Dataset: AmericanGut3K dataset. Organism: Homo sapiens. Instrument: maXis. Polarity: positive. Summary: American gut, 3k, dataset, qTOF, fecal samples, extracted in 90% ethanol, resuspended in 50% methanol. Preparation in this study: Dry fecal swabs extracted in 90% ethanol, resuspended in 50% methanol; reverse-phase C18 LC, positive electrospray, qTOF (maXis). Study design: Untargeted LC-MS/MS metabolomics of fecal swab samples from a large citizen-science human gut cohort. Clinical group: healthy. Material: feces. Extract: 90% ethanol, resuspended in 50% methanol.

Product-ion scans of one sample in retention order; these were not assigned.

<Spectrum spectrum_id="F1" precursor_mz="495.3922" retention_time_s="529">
<Mz>98.984 267.170 435.359 436.360</Mz>
<intensity>100 26 8 6</intensity>
</Spectrum>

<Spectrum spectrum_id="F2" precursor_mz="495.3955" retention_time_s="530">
<Mz>98.984 435.358 267.169 268.173 436.365 373.380 121.009</Mz>
<intensity>100 29 10 8 6 5 4</intensity>
</Spectrum>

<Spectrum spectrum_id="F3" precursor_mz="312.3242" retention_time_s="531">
<Mz>312.328 310.305 109.101 270.277 135.074 192.047 268.852 271.294 153.123 81.069 276.196</Mz>
<intensity>100 7 5 5 4 4 4 4 4 4 2</intensity>
</Spectrum>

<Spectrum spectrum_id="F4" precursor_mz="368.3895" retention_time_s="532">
<Mz>368.391 125.133 326.090 178.060 116.073 171.135 133.085 213.054 172.162 227.191 352.955 149.059 179.141 99.080 285.297 351.277 285.115 200.202</Mz>
<intensity>100 10 8 8 7 7 7 6 6 6 6 5 5 5 5 5 5 5</intensity>
</Spectrum>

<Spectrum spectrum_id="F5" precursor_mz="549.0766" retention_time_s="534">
<Mz>117.090 175.130 233.174 234.180 227.199 118.099 101.093 547.340 176.133 99.084 115.073 147.119 159.112 108.084 463.243 205.157 298.312 547.477</Mz>
<intensity>100 81 38 20 20 15 13 11 11 9 9 9 9 9 8 7 7 7</intensity>
</Spectrum>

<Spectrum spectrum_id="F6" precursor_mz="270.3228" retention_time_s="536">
<Mz>85.100 109.103</Mz>
<intensity>100 41</intensity>
</Spectrum>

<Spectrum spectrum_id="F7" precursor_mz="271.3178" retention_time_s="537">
<Mz>271.318 85.102 109.103</Mz>
<intensity>100 30 22</intensity>
</Spectrum>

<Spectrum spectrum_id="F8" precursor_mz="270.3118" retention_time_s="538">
<Mz>85.098 109.102 227.199 156.011 252.056 199.151</Mz>
<intensity>100 69 66 32 27 26</intensity>
</Spectrum>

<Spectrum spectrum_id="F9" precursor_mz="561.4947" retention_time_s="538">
<Mz>310.310 282.279 559.374 299.308 279.234 327.341 117.092 309.325 281.295 283.277 215.143 310.274 124.086 175.131 559.459 209.146 365.334 195.125</Mz>
<intensity>100 89 36 18 16 15 11 10 9 9 8 7 6 6 6 5 5 5</intensity>
</Spectrum>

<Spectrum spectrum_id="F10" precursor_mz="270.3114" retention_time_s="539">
<Mz>270.315 119.851 161.137 99.112 97.104 156.179 256.228</Mz>
<intensity>100 5 3 3 3 2 2</intensity>
</Spectrum>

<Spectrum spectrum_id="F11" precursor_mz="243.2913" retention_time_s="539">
<Mz>243.290 85.102 216.128</Mz>
<intensity>100 83 19</intensity>
</Spectrum>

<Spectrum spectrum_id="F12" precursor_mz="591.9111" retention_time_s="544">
<Mz>227.199 255.233 228.210 311.295 363.175 81.031 310.313 475.292 167.055 539.843 117.093 109.102 209.189 475.322 256.235 189.108 181.909 588.851</Mz>
<intensity>100 30 17 16 15 15 13 10 10 10 9 9 9 9 8 8 8 8</intensity>
</Spectrum>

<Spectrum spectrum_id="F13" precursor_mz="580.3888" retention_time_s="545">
<Mz>580.392 255.229 227.199 277.211 577.395 371.237 295.226 179.142 175.130 241.207 578.386 280.266 278.215 310.312 437.296 83.050 98.981 121.103</Mz>
<intensity>100 53 41 25 20 16 15 13 11 10 10 9 9 8 8 8 7 7</intensity>
</Spectrum>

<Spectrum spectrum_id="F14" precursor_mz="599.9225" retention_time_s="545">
<Mz>255.229 227.200 228.203 599.923 597.439 87.045 117.089 133.087 199.162 540.540 85.066 159.107 175.132 319.241 257.059 176.121 283.269 337.213</Mz>
<intensity>100 92 63 49 33 27 21 21 19 19 17 17 16 14 14 14 13 13</intensity>
</Spectrum>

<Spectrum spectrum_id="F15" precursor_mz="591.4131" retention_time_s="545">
<Mz>255.230 227.202 310.309 117.093 588.559 589.334 584.625 311.293 271.197 175.129 203.135 589.912 159.100 345.229 222.130 229.934 251.041 223.173</Mz>
<intensity>100 60 44 17 16 15 15 14 14 13 12 12 11 11 11 11 11 10</intensity>
</Spectrum>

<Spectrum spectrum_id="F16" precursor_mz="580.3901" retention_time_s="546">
<Mz>580.388 255.231 227.200 277.216 310.315 81.031 117.088 295.227 283.266 578.483 179.145 243.079 278.220 97.101 225.073 147.116 256.230 311.210</Mz>
<intensity>100 41 24 22 9 9 8 8 8 7 7 6 5 5 5 4 4 4</intensity>
</Spectrum>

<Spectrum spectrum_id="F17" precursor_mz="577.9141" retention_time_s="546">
<Mz>117.090 255.230 277.214 227.199 99.081 186.122 575.379 577.910 175.134 244.169 233.179 295.224 575.427 215.141 324.287 576.374 199.167 225.078</Mz>
<intensity>100 60 51 44 33 32 30 25 24 23 21 21 18 17 14 13 13 13</intensity>
</Spectrum>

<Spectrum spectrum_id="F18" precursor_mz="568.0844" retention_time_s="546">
<Mz>310.311 282.279 565.566 311.315 566.573 283.282 309.328 327.337 281.296 117.091 299.302 227.200 175.132 255.234 328.341 115.077 233.176 300.310</Mz>
<intensity>100 99 78 38 36 29 22 21 20 15 14 11 11 11 7 7 6 5</intensity>
</Spectrum>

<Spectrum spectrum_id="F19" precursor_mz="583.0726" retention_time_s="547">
<Mz>580.385 580.889 581.398 175.133 227.202 273.184 311.299 81.032 302.213 280.264 117.096 579.781 581.020 580.824 579.175 233.179 247.831 496.339</Mz>
<intensity>100 82 17 15 9 8 7 7 6 6 5 5 5 5 5 5 5 5</intensity>
</Spectrum>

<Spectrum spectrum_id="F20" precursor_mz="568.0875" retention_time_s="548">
<Mz>310.312 282.280 565.566 309.325 566.568 311.314 175.132 283.284 117.091 299.308 281.298 327.335 255.231 227.197 312.323</Mz>
<intensity>100 76 75 28 27 23 20 19 18 16 15 9 9 5 5</intensity>
</Spectrum>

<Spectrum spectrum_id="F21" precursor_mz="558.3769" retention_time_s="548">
<Mz>558.374 124.088 227.198 125.088 255.232 515.323 256.235 556.437 211.209 206.144 126.092 276.155 146.114 555.904 89.063 433.350 83.080 111.116</Mz>
<intensity>100 57 44 27 19 17 14 11 10 9 8 8 7 7 7 7 6 6</intensity>
</Spectrum>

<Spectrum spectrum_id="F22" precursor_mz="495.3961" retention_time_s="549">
<Mz>98.984 267.167 435.360 436.364 268.167 116.993 171.139</Mz>
<intensity>100 16 15 7 5 5 4</intensity>
</Spectrum>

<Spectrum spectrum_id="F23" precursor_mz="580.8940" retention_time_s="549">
<Mz>580.893 117.093 255.233 222.185 273.191 175.135 244.163 324.289 81.030 99.076 300.736 227.194 267.180 224.122 282.278 341.339 312.220 460.803</Mz>
<intensity>100 57 50 34 27 26 23 21 19 16 16 15 15 14 13 11 11 11</intensity>
</Spectrum>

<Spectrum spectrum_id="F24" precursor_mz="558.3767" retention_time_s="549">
<Mz>558.374 124.087 227.198 87.043 255.235 556.402 133.087 98.983 284.269 177.096 435.338 99.084 149.005 516.324 85.103 256.237 273.193 338.318</Mz>
<intensity>100 81 25 19 19 13 12 12 10 9 8 7 7 7 7 7 7 7</intensity>
</Spectrum>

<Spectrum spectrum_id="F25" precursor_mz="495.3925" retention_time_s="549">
<Mz>98.984 267.171 435.358 436.364 116.995</Mz>
<intensity>100 16 14 11 7</intensity>
</Spectrum>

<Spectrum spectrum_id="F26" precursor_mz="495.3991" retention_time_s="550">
<Mz>98.984 116.994 267.171 435.359 457.340 436.364</Mz>
<intensity>100 14 12 11 9 7</intensity>
</Spectrum>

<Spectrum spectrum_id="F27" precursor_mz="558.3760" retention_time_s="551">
<Mz>124.085 558.376 227.201 367.355 556.410 556.358 183.217 87.042 255.221 359.367 169.122 280.152 435.351 101.057 367.270 371.081 435.382 205.111</Mz>
<intensity>100 65 44 42 23 18 16 13 12 12 11 11 11 10 10 10 10 9</intensity>
</Spectrum>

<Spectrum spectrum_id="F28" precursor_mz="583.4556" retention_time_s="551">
<Mz>583.453 581.439 580.391 580.899 175.137 255.235 186.130 474.987 283.261</Mz>
<intensity>100 93 9 6 5 5 5 4 4</intensity>
</Spectrum>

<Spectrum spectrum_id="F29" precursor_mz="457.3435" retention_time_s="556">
<Mz>457.337 197.147 291.222 289.146 153.125 369.224 400.382 231.134 397.350</Mz>
<intensity>100 12 9 7 7 6 6 5 5</intensity>
</Spectrum>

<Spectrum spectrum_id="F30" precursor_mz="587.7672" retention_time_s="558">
<Mz>117.090 175.133 233.173 309.281 171.137 108.085 146.114 101.099 87.044 559.034 586.041 227.195 101.058 135.099 298.177 204.159 203.129 350.266</Mz>
<intensity>100 93 55 40 33 22 21 20 20 19 15 13 13 13 12 12 10 10</intensity>
</Spectrum>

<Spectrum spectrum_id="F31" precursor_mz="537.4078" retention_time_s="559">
<Mz>537.412 282.276 198.905 281.295 255.233 371.070 283.274 85.100 100.078 480.404 86.105 237.230 281.225 419.233 509.416 163.079 235.205 88.045</Mz>
<intensity>100 21 13 7 7 6 6 5 5 5 5 5 5 5 5 4 4 4</intensity>
</Spectrum>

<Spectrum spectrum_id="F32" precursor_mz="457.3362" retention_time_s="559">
<Mz>457.340 289.156 271.312 185.133 161.132 249.257 454.451 137.006</Mz>
<intensity>100 9 8 7 7 6 6 5</intensity>
</Spectrum>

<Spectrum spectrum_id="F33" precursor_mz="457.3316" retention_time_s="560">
<Mz>455.793 301.680 391.319 121.011 290.154 98.984 239.112 184.174 289.129 254.245 454.157 200.203</Mz>
<intensity>100 62 62 48 48 46 46 38 38 37 37 35</intensity>
</Spectrum>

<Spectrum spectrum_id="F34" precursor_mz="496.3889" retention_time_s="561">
<Mz>98.984 435.356 494.573 457.344 267.175 116.997 140.058 436.353</Mz>
<intensity>100 30 18 15 14 13 8 5</intensity>
</Spectrum>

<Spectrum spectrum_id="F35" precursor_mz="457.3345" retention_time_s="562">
<Mz>289.307 289.150 442.334 165.092 255.223 296.337 426.114 209.009 170.104 225.070 315.211 394.997 327.298 411.282 454.462 436.406 421.965</Mz>
<intensity>100 92 75 67 67 67 63 53 51 49 49 47 39 39 39 35 33</intensity>
</Spectrum>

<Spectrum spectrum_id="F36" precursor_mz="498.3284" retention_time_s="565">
<Mz>98.984 457.345 267.171 495.567 116.995 478.494 436.365 98.959 435.313 435.365 459.344 289.152 458.332 255.230 268.179 447.402 284.262 495.239</Mz>
<intensity>100 23 20 13 12 10 8 7 6 6 6 5 5 5 5 5 5 5</intensity>
</Spectrum>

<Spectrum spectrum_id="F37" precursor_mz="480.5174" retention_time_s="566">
<Mz>480.517 98.985 199.173 311.136 267.173 142.948 228.233 116.996 165.086 309.094 135.116 371.022 100.118 133.089 165.107 270.314 436.361 434.239</Mz>
<intensity>100 65 14 13 12 9 9 8 8 7 7 7 6 6 6 6 6 5</intensity>
</Spectrum>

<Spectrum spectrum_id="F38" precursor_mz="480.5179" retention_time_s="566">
<Mz>98.985 480.518 267.175 465.380 436.373 227.206 435.354 109.100 79.980 254.240 327.201 437.367 100.984 230.981 260.178 268.175 225.180 351.266</Mz>
<intensity>100 84 19 14 11 11 9 8 8 7 7 6 5 5 5 5 5 5</intensity>
</Spectrum>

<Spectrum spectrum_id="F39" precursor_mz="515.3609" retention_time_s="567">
<Mz>515.359 513.508 353.065 98.987 497.361 176.960 513.354 311.297 133.088 425.322 283.259 209.159 497.331 512.431 455.346 507.328 512.515</Mz>
<intensity>100 16 13 10 10 9 9 8 8 8 7 6 6 6 5 5 5</intensity>
</Spectrum>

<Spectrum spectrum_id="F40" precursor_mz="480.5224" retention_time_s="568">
<Mz>98.985 124.937 311.143 199.171 131.110 435.361 478.089 318.961 268.175 267.170 100.987 87.042 104.897 453.321 227.162 226.092 269.169 463.797</Mz>
<intensity>100 13 11 10 10 9 9 8 7 7 7 6 6 6 6 5 5 5</intensity>
</Spectrum>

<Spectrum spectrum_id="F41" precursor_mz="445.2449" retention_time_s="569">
<Mz>445.241 443.306 399.233 279.731 400.222 265.017 402.699 273.132 399.367</Mz>
<intensity>100 32 31 10 9 8 8 7 6</intensity>
</Spectrum>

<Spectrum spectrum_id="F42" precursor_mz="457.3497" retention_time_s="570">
<Mz>457.345 455.349 401.926 277.208 252.114 357.961</Mz>
<intensity>100 5 3 3 3 2</intensity>
</Spectrum>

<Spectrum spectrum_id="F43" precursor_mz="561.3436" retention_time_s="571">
<Mz>559.383 124.087 264.270 310.304 282.281 545.513 546.517 544.511 265.267 515.318 125.091 123.118 128.072 299.315 307.299 559.508 126.092 252.265</Mz>
<intensity>100 78 23 23 22 19 16 13 12 11 10 10 8 7 7 7 7 7</intensity>
</Spectrum>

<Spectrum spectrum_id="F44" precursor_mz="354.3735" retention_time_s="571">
<Mz>354.375 143.112 133.080 338.321 284.301</Mz>
<intensity>100 8 8 6 6</intensity>
</Spectrum>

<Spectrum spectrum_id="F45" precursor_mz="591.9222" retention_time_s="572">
<Mz>227.199 591.924 589.395 310.310 228.200 283.260 244.164 158.116 588.552 284.267 211.225 190.061 566.207 590.406 99.079 327.341 137.108 214.139</Mz>
<intensity>100 48 41 32 24 23 21 17 17 16 16 15 15 15 15 15 14 14</intensity>
</Spectrum>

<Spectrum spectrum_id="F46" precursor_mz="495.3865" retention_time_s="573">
<Mz>98.983 435.360 267.174 478.504</Mz>
<intensity>100 16 9 5</intensity>
</Spectrum>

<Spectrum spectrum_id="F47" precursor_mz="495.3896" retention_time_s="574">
<Mz>98.984 435.357 267.175 116.996 457.343 493.217 493.557 492.832 83.087 428.094 257.245</Mz>
<intensity>100 35 22 10 9 6 6 5 5 5 5</intensity>
</Spectrum>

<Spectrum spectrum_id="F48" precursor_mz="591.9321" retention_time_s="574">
<Mz>310.310 283.264 589.362 311.300 591.924 227.201 284.267 589.468 214.155 255.233 446.329 259.020 588.362 309.328 299.089 588.411 158.118 260.083</Mz>
<intensity>100 65 44 37 37 33 30 28 26 26 23 23 23 22 21 20 19 19</intensity>
</Spectrum>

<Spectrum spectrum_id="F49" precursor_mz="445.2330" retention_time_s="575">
<Mz>443.293 443.338 137.103 341.186 399.219 387.198 165.089 442.682 161.130 443.656 393.207</Mz>
<intensity>100 40 22 17 17 13 12 11 10 9 9</intensity>
</Spectrum>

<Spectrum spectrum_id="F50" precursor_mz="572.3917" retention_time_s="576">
<Mz>572.390 570.429 569.914 569.312 569.346 283.258 425.834 529.336 227.201 565.588 369.292 364.161 569.403 293.307 570.324 118.092 136.024 385.354</Mz>
<intensity>100 27 18 18 18 17 14 14 11 10 10 9 9 9 9 8 8 8</intensity>
</Spectrum>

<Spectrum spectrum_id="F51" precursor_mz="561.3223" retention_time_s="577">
<Mz>559.376 561.322 124.087 282.281 310.306 559.519 125.086 255.227 171.141 420.255 530.432 177.167 219.135 331.720 134.092 282.159 369.215 377.382</Mz>
<intensity>100 89 57 22 19 12 10 8 8 8 8 8 7 7 7 7 6 6</intensity>
</Spectrum>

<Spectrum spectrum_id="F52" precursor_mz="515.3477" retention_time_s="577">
<Mz>98.978 513.339 513.380 301.272 261.100 171.142 124.041 453.295 84.043 512.383 347.185 421.475 513.411 345.139 512.507 170.060 251.788 328.213</Mz>
<intensity>100 71 69 67 66 62 60 55 53 53 45 45 45 43 43 41 41 41</intensity>
</Spectrum>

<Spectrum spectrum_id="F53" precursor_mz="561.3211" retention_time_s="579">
<Mz>561.325 559.380 124.087 310.304 282.280 558.392 220.891 541.514 515.325 469.315 125.088 251.189 559.287 309.287 542.712 98.982 299.145 197.113</Mz>
<intensity>100 83 53 18 17 11 8 8 8 8 7 7 7 7 7 6 6 6</intensity>
</Spectrum>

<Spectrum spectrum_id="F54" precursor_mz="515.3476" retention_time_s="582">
<Mz>84.043 443.434 285.297 299.059 224.152 295.186 469.313 167.054 512.380 248.995 176.965 513.342 472.266 513.496 133.083 490.813</Mz>
<intensity>100 87 77 69 67 67 67 64 64 62 59 59 56 54 46 46</intensity>
</Spectrum>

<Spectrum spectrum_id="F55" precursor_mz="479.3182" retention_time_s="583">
<Mz>98.984 267.168 311.140 436.379 227.201 283.262 437.352 163.145 87.049 350.261 189.067 414.000 285.188 99.116 286.177 124.937</Mz>
<intensity>100 16 8 8 7 6 6 6 6 5 5 5 5 5 4 4</intensity>
</Spectrum>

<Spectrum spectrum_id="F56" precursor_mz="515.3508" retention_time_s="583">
<Mz>515.358 512.516 199.229 239.121 489.883 512.356 309.219 359.199 246.200 428.267 166.054 227.198 510.924 457.298 470.320 513.510 513.355 413.280</Mz>
<intensity>100 22 16 12 11 11 10 9 8 8 8 7 7 6 6 6 6 5</intensity>
</Spectrum>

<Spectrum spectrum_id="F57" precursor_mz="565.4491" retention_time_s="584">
<Mz>565.441 282.279 310.314 562.334 563.396 311.300 283.268 157.115 234.099 281.289 551.822 546.468 287.108 545.448 328.338 98.983 256.219 207.140</Mz>
<intensity>100 60 36 20 17 14 14 14 12 11 11 10 9 8 8 8 8 7</intensity>
</Spectrum>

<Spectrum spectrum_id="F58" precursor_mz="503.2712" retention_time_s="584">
<Mz>501.391 428.688 205.078 395.387 399.220 411.278 457.267 459.273 339.338 418.311 475.306</Mz>
<intensity>100 36 35 35 24 24 24 24 22 19 18</intensity>
</Spectrum>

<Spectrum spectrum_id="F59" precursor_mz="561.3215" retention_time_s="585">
<Mz>559.381 561.327 124.086 227.197 282.275 559.519 125.091 515.326 256.229 559.466 557.895 109.101 169.135 209.235 283.266 434.063 500.951 399.241</Mz>
<intensity>100 97 31 20 19 19 15 15 14 8 7 7 7 7 6 6 6 6</intensity>
</Spectrum>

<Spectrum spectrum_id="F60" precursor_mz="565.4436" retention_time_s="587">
<Mz>565.448 282.282 309.326 562.342 310.312 563.328 563.373 139.120 516.306 498.261 344.272 327.341 562.536 128.070 297.231 396.386 547.513 561.385</Mz>
<intensity>100 50 32 28 20 17 16 13 10 10 9 9 8 8 8 8 8 8</intensity>
</Spectrum>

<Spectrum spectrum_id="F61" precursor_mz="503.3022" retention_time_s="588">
<Mz>501.369 501.325 457.275 181.115 256.967 117.087 242.196 311.294 354.995 257.107 356.024</Mz>
<intensity>100 85 81 69 67 62 42 42 40 35 31</intensity>
</Spectrum>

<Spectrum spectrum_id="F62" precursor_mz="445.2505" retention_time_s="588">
<Mz>443.332 443.297 399.230 226.121 443.089 443.422 207.209 399.138 443.225 370.372</Mz>
<intensity>100 68 24 24 20 16 15 15 14 13</intensity>
</Spectrum>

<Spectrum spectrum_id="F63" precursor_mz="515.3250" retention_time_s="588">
<Mz>515.319 133.085 513.336 512.381 512.477 344.228 512.264 283.274 427.275 176.962 455.326 487.315 500.324</Mz>
<intensity>100 38 34 31 24 21 19 17 17 15 15 14 14</intensity>
</Spectrum>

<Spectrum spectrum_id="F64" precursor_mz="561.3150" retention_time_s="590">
<Mz>559.385 124.088 282.281 515.319 172.145 559.513 215.093 558.424 473.276 279.234 298.277 233.169 263.165 389.407 151.143 327.343 89.062</Mz>
<intensity>100 22 16 10 6 6 6 6 5 5 5 4 4 4 4 4 4</intensity>
</Spectrum>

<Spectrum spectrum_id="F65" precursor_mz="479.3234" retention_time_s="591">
<Mz>479.323 98.984 311.137 116.994 477.416 436.366 126.131 172.017 433.322 477.233 267.130 175.145</Mz>
<intensity>100 57 19 13 11 8 8 8 8 7 7 5</intensity>
</Spectrum>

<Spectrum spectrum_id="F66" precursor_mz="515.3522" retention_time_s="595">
<Mz>515.352 513.368 512.510 513.333 124.124 173.055 171.133 467.359 513.450 98.983 471.305 513.421 497.330</Mz>
<intensity>100 23 11 10 7 7 6 6 6 6 5 5 5</intensity>
</Spectrum>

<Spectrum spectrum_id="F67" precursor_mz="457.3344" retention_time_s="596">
<Mz>393.205 207.937 439.476 172.015 177.107 400.393</Mz>
<intensity>100 87 87 75 72 50</intensity>
</Spectrum>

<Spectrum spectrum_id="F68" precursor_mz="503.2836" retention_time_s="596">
<Mz>503.283 457.274 458.276 500.476 359.216 443.299 401.255 457.311 471.419 501.321 411.272</Mz>
<intensity>100 10 6 6 5 5 5 5 4 4 3</intensity>
</Spectrum>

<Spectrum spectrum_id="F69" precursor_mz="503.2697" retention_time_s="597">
<Mz>457.280 461.359 207.178 457.220 95.089 283.252 500.316 370.231 219.206 225.108 311.298 437.195 501.038 457.818 411.275 500.366 353.216 501.261</Mz>
<intensity>100 53 47 47 46 42 40 39 36 33 33 32 31 29 28 26 25 22</intensity>
</Spectrum>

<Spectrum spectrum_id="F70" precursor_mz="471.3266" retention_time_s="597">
<Mz>468.430 391.042 468.348 469.378 407.988 437.409</Mz>
<intensity>100 66 58 52 48 44</intensity>
</Spectrum>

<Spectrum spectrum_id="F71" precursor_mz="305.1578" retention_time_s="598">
<Mz>305.159 286.784 303.308 258.248 285.307 275.108</Mz>
<intensity>100 11 9 7 6 5</intensity>
</Spectrum>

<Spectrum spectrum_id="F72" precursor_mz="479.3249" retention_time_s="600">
<Mz>479.324 98.982 435.358 376.055 116.994 435.405 444.247 212.108 437.370 379.288 451.212 116.899 477.269 227.195 436.370</Mz>
<intensity>100 13 9 7 6 6 6 4 4 4 4 4 4 4 4</intensity>
</Spectrum>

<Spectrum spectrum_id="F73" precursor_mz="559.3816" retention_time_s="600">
<Mz>559.380 556.379 203.124 427.227 215.126 537.378 136.121 390.955 421.244 477.200 87.044 312.291 490.965 515.323 556.890 517.344 545.366 82.944</Mz>
<intensity>100 12 8 8 7 6 6 6 6 6 6 6 6 6 6 5 5 5</intensity>
</Spectrum>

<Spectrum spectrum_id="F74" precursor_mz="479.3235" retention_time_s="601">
<Mz>479.324 98.982 329.154 256.305 124.939 116.992 410.452 311.135 383.199 477.286 179.097 228.204 142.947 227.200 466.370 264.157 436.370</Mz>
<intensity>100 34 7 6 6 5 5 5 5 4 4 4 3 3 3 3 3</intensity>
</Spectrum>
